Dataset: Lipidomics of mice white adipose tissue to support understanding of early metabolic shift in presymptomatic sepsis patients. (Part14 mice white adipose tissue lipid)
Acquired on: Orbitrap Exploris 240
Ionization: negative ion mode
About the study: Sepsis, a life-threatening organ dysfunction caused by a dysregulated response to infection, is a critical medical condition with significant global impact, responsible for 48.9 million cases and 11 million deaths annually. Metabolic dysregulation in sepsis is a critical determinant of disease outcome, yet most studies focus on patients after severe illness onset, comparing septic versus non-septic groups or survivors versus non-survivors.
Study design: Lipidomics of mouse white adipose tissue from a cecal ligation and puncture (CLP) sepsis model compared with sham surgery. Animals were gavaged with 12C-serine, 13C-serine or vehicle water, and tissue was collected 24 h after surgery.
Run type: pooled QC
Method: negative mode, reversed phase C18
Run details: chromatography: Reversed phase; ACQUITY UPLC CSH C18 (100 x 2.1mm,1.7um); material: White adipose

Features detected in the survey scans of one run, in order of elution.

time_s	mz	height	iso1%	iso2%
291	890.092	2.7e5	-	-
292	943.070	3.7e5	-	-
292	695.130	6.5e5	64	38
292	714.054	4.5e5	67	78
292	706.023	4.1e5	-	-
292	704.026	3.4e5	50	-
292	724.082	3.1e5	54	-
294	203.082	4.1e5	-	-
294	932.060	2.8e5	-	-
295	779.116	2.6e6	66	88
295	581.048	9.7e5	59	42
295	717.104	6.9e5	72	45
295	787.148	4.9e5	66	-
295	948.118	4.9e5	95	81
295	815.141	3.0e5	79	-
296	699.094	2.3e6	62	41
296	934.066	1.6e6	75	59
296	903.980	1.2e6	70	-
296	653.088	1.2e6	45	33
296	849.111	1.1e6	66	58
296	877.113	1.1e6	77	68
296	790.241	5.3e5	-	-
296	976.019	5.0e5	59	-
296	790.049	4.7e5	-	-
296	819.066	4.6e5	-	-
296	974.019	4.5e5	78	-
296	201.071	4.4e5	-	-
296	872.065	3.4e5	57	-
296	570.846	3.1e5	-	-
296	984.049	3.0e5	73	70
296	801.137	2.8e5	50	-
296	905.978	1.7e6	69	55
296	857.131	1.6e6	80	64
296	806.134	1.1e6	80	71
296	938.092	1.1e6	66	74
296	879.039	4.5e5	56	53
296	655.067	3.7e5	58	63
297	869.008	6.6e5	63	79
297	930.061	5.5e5	58	-
297	820.064	4.3e5	55	49
297	965.989	3.7e5	58	72
297	912.016	3.2e5	-	-
297	913.016	3.1e5	-	-
298	699.185	7.9e5	63	30
298	818.066	6.7e5	-	-
298	860.131	4.5e5	41	-
298	799.140	4.4e5	81	-
298	690.449	3.2e5	51	-
298	828.093	3.4e5	78	-
298	729.086	2.6e5	-	-
299	808.036	3.7e5	65	-
300	793.169	4.4e5	-	-
300	794.170	3.9e5	-	-
301	920.032	4.5e5	-	-
302	850.056	8.7e5	54	30
302	848.057	7.9e5	76	-
302	579.070	3.9e5	57	35
302	829.134	3.8e5	70	54
303	858.086	7.7e5	68	58
304	1007.148	3.9e5	84	76
304	940.161	3.3e5	83	56
304	1028.049	2.8e5	70	81
305	893.155	1.1e6	74	73
305	939.161	3.2e5	-	-
306	666.450	2.2e6	39	12
306	917.097	5.1e5	66	70
306	937.999	4.5e5	78	92
306	929.967	5.6e5	78	54
306	927.970	4.7e5	69	-
306	839.082	3.3e5	69	102
307	803.105	2.1e6	70	59
307	849.111	1.2e6	78	74
307	817.157	8.8e5	78	75
307	727.109	6.3e5	-	-
307	1069.111	3.3e5	61	47
307	1079.985	2.9e5	62	59
307	1067.114	2.8e5	104	-
307	1090.015	2.8e5	62	50
307	922.080	2.8e5	79	-
307	215.868	2.8e5	-	-
307	953.121	2.0e6	96	85
307	669.121	6.4e5	57	-
307	656.067	3.1e5	-	-
308	788.073	1.9e6	58	74
308	728.108	1.6e6	62	61
308	769.146	1.0e6	65	43
308	999.130	9.0e5	86	81
308	693.997	4.6e5	63	-
308	717.176	2.8e5	59	-
309	708.021	1.5e6	44	26
309	738.135	1.2e6	62	42
309	798.102	9.7e5	57	55
309	780.042	7.6e5	50	49
309	778.044	6.9e5	61	-
309	662.084	6.8e5	58	47
309	764.037	6.5e5	71	103
309	695.995	6.4e5	56	53
309	689.156	6.1e5	55	77
309	774.065	4.8e5	74	49
309	767.173	4.5e5	52	-
309	712.059	4.4e5	57	-
309	507.121	3.6e5	35	30
309	696.090	3.5e5	41	27
309	722.089	3.3e5	43	-
309	756.005	2.8e5	54	-
309	699.184	2.6e5	66	43
309	709.181	2.6e5	71	-
309	653.180	1.4e6	56	39
309	667.135	1.1e6	53	41
309	745.117	1.0e6	76	66
309	623.168	4.8e5	45	38
309	371.066	4.6e5	33	18
309	655.065	4.6e5	-	-
309	716.174	3.2e5	-	-
309	339.200	2.7e5	-	-
309	720.078	2.6e5	50	-
310	461.116	9.9e5	45	25
310	924.049	7.6e5	80	105
310	579.161	6.7e5	48	33
310	533.155	2.9e5	50	-
310	657.066	2.7e5	40	-
310	800.143	2.7e5	-	-
311	916.006	1.1e6	59	48
311	914.009	9.4e5	70	-
311	881.518	7.2e5	58	23
311	934.082	6.4e5	71	70
311	818.066	4.8e5	-	-
311	798.528	3.2e5	54	-
311	860.066	2.6e5	61	69
311	998.094	6.6e5	54	30
311	907.116	6.1e5	-	-
311	997.096	5.9e5	-	-
311	996.096	5.8e5	-	-
311	949.162	4.0e5	85	-
311	780.517	3.8e5	50	-
311	938.088	2.9e5	64	-
311	409.311	2.8e5	-	-
312	221.842	3.4e5	-	-
312	205.840	3.0e5	-	-
312	977.171	2.9e5	90	88
312	932.106	2.7e5	85	-
313	219.845	5.3e5	-	-
313	716.466	1.7e6	45	-
313	210.950	4.1e5	-	-
313	207.837	3.1e5	-	-
314	848.040	4.9e5	69	103
315	840.007	1.1e6	55	42
315	838.011	9.1e5	-	-
315	839.012	7.8e5	-	-
315	755.114	7.0e5	60	40
315	829.116	6.1e5	64	-
315	829.980	3.0e5	-	-
315	784.067	2.7e5	68	74
315	774.037	5.4e5	72	82
315	595.100	3.7e5	-	-
316	831.112	9.6e5	-	-
317	203.087	1.6e6	-	-
317	802.121	7.9e5	58	51
317	814.137	3.6e5	-	-
317	815.141	1.1e6	-	-
317	902.035	3.6e5	-	-
317	827.096	3.3e5	-	-
317	828.096	3.2e5	-	-
317	807.183	2.7e5	-	-
318	876.037	1.2e6	72	-
318	745.066	7.4e5	-	-
318	866.007	6.8e5	75	-
318	832.112	6.8e5	-	-
318	849.111	6.4e5	69	69
318	203.074	5.4e5	-	-
318	928.013	4.7e5	85	100
318	895.010	4.5e5	-	-
318	946.018	4.3e5	-	-
318	905.976	4.0e5	-	-
318	1013.086	2.8e5	-	-
318	897.022	2.7e5	-	-
318	653.086	2.1e6	65	47
318	811.128	1.9e6	57	43
318	833.034	1.5e6	72	95
318	891.008	9.7e5	35	67
318	793.139	9.5e5	55	-
318	745.207	8.6e5	-	-
318	837.031	6.6e5	-	-
318	201.071	4.2e5	-	-
318	745.250	3.8e5	-	-
318	828.152	3.7e5	-	-
318	227.494	3.1e5	-	-
318	746.554	3.0e5	-	-
318	957.049	2.9e5	-	-
318	843.025	2.7e5	-	-
319	816.142	7.8e5	77	53
319	901.039	3.7e5	-	-
320	836.033	6.4e5	-	-
320	903.979	3.7e5	-	-
321	848.544	6.0e5	40	-
322	810.034	3.7e5	71	-
322	924.057	7.7e5	81	100
323	934.081	6.5e5	69	70
323	235.926	4.1e5	-	-
323	898.559	2.9e5	80	-
324	813.043	1.0e6	-	-
324	820.069	4.5e5	57	-
324	949.160	3.4e5	86	82
324	729.178	1.5e6	69	53
324	815.040	1.1e6	-	-
324	655.067	7.4e5	60	47
324	819.157	2.7e5	-	-
325	1007.148	1.8e6	78	92
325	929.132	1.8e6	73	102
325	956.152	1.8e6	72	73
325	1018.020	1.3e6	75	-
325	816.037	1.1e6	60	32
325	785.180	6.1e5	73	-
325	1448.331	5.3e5	118	-
325	828.059	5.3e5	33	10
325	846.155	4.2e5	73	85
325	727.107	3.6e5	62	55
325	835.168	2.8e5	59	51
326	842.128	2.4e6	68	44
326	297.047	2.1e6	-	-
326	812.041	1.7e6	-	-
326	1028.049	1.6e6	87	108
326	875.148	1.5e6	67	76
326	1020.018	1.5e6	67	62
326	371.066	9.0e5	29	19
326	939.160	8.2e5	87	86
326	1438.302	7.3e5	128	-
326	741.213	6.7e5	56	-
326	704.466	4.5e5	53	-
326	298.047	4.5e5	-	-
326	1430.273	4.1e5	94	79
326	544.458	4.1e5	27	-
326	856.181	3.7e5	-	-
326	793.171	3.6e5	78	91
326	857.182	3.4e5	78	-
326	874.051	3.2e5	65	-
326	445.085	2.9e5	34	-
326	814.040	2.2e6	-	-
326	1038.078	7.4e5	76	79
326	830.104	3.4e5	-	-
326	225.025	2.8e5	-	-
327	882.058	6.4e5	78	-
327	224.028	3.7e5	-	-
328	849.111	9.2e5	74	63
328	787.177	3.5e5	-	-
328	872.053	2.6e5	72	-
330	818.068	3.5e5	72	-
330	799.139	4.0e5	63	-
331	925.505	3.6e5	54	-
331	953.122	1.0e6	84	76
331	798.527	3.2e5	50	-
332	789.144	2.7e6	68	58
332	901.038	4.3e5	61	-
332	897.084	2.9e5	-	-
333	1488.287	1.0e6	109	92
333	833.035	7.8e5	75	86
333	671.099	7.7e5	53	58
333	815.139	7.4e5	-	-
333	1487.287	6.4e5	-	-
333	811.127	5.8e5	65	40
333	653.086	5.2e5	51	60
333	928.013	4.9e5	72	95
333	831.112	4.7e5	-	-
333	744.050	3.1e5	-	-
333	903.114	8.8e5	65	40
333	876.038	7.8e5	84	-
333	203.087	6.6e5	-	-
333	887.060	3.9e5	-	-
333	866.008	3.8e5	-	-
333	938.043	3.6e5	85	74
333	893.010	3.5e5	53	77
334	816.141	6.7e5	62	40
334	891.008	3.4e5	-	-
335	867.008	3.4e5	-	-
335	642.451	3.3e5	36	-
335	819.136	2.8e5	-	-
335	903.036	2.6e5	40	-
336	692.466	2.4e6	46	14
337	206.973	1.7e6	7	-
337	774.528	1.0e6	52	14
337	207.837	3.2e5	-	-
337	906.115	2.7e5	59	37
339	219.845	6.0e5	-	-
339	221.842	4.0e5	-	-
339	1066.025	3.7e5	69	56
339	205.840	3.1e5	-	-
339	1044.097	2.9e5	-	-
340	1038.078	2.6e6	89	76
340	1007.148	2.4e6	88	-
340	1020.018	1.7e6	70	61
340	1018.020	1.3e6	84	-
340	877.148	4.1e5	65	33
341	956.154	1.9e6	84	76
341	929.132	1.4e6	74	99
341	849.111	1.1e6	68	68
341	821.114	4.8e5	59	-
341	1055.130	4.0e5	78	70
341	210.950	3.7e5	-	-
341	983.051	3.7e5	80	96
341	1015.084	3.6e5	55	32
341	1014.086	3.3e5	-	-
341	215.868	2.8e5	-	-
341	1064.026	2.7e5	97	-
341	1067.112	2.6e5	91	90
343	256.955	3.5e5	-	-
343	833.518	3.2e5	42	-
343	1013.086	2.7e5	-	-
343	874.560	4.9e5	-	-
343	760.492	3.4e5	61	-
344	868.003	1.0e6	75	-
344	862.098	5.5e5	57	70
345	857.131	1.4e6	65	-
345	870.001	1.3e6	54	43
345	858.069	1.2e6	46	49
345	779.115	9.5e5	67	84
345	859.114	9.3e5	-	-
345	884.054	9.0e5	-	-
345	824.544	8.7e5	55	17
345	882.058	6.8e5	75	-
345	793.135	3.4e5	-	-
345	872.121	2.6e5	-	-
345	829.980	8.5e5	57	67
345	937.998	7.7e5	79	103
345	827.982	6.2e5	77	-
345	801.120	4.2e5	-	-
345	806.533	3.9e5	50	-
345	927.969	3.8e5	70	-
345	917.097	3.1e5	63	-
345	898.026	3.1e5	68	102
346	817.158	1.8e6	77	69
346	747.116	9.1e5	-	-
346	727.107	8.1e5	65	47
346	944.020	8.0e5	63	60
346	655.067	5.9e5	59	51
346	853.136	5.1e5	77	95
346	979.129	5.1e5	79	75
346	990.027	5.0e5	54	50
346	929.968	4.5e5	58	52
346	948.025	4.4e5	69	65
346	880.153	4.3e5	83	49
346	919.075	4.3e5	-	-
346	920.077	4.3e5	85	66
346	952.051	9.5e5	87	100
346	942.023	5.5e5	-	-
346	943.025	5.5e5	-	-
346	962.080	4.9e5	63	-
346	249.978	3.7e5	-	-
346	988.029	3.3e5	71	-
346	979.998	2.9e5	66	71
349	964.078	4.7e5	75	61
349	1064.028	2.8e5	106	-
350	929.132	2.5e6	79	101
350	680.466	5.5e5	46	-
350	1066.025	4.5e5	69	49
350	1055.129	3.9e5	72	49
350	1026.061	3.8e5	95	-
350	1053.132	3.1e5	95	-
350	956.152	2.4e6	80	74
350	849.111	1.7e6	78	69
350	877.146	6.8e5	56	24
350	983.051	4.7e5	84	94
350	821.113	4.6e5	-	-
350	965.154	4.4e5	94	71
350	822.116	4.3e5	69	46
350	733.550	4.2e5	35	-
350	952.139	3.4e5	-	-
352	788.073	2.5e6	66	74
352	782.040	1.4e6	41	21
352	770.013	1.1e6	50	45
352	768.015	7.8e5	65	-
352	1352.248	3.3e5	80	61
353	798.102	9.3e5	61	43
353	741.155	3.3e5	60	-
354	894.085	1.1e6	52	-
354	893.088	9.6e5	-	-
354	902.112	6.2e5	-	-
355	939.161	2.5e6	82	66
356	905.111	5.1e5	72	51
356	914.009	3.2e5	92	-
357	929.018	2.9e5	-	-
358	671.099	1.0e6	63	41
358	827.062	2.7e5	53	-
358	1487.285	2.3e6	127	-
358	815.139	6.9e5	74	-
358	802.124	5.0e5	-	-
358	242.943	4.6e5	-	-
358	833.034	4.5e5	59	86
358	903.980	4.1e5	76	-
358	653.086	3.7e5	53	56
358	930.015	3.5e5	64	39
358	916.007	3.0e5	77	-
358	938.045	2.8e5	91	68
359	800.544	1.3e6	46	14
359	876.040	7.1e5	60	-
359	866.008	6.8e5	67	-
359	903.114	5.4e5	-	-
359	826.063	3.2e5	-	-
360	831.112	6.5e5	66	81
360	893.009	6.2e5	66	46
360	891.009	5.5e5	88	-
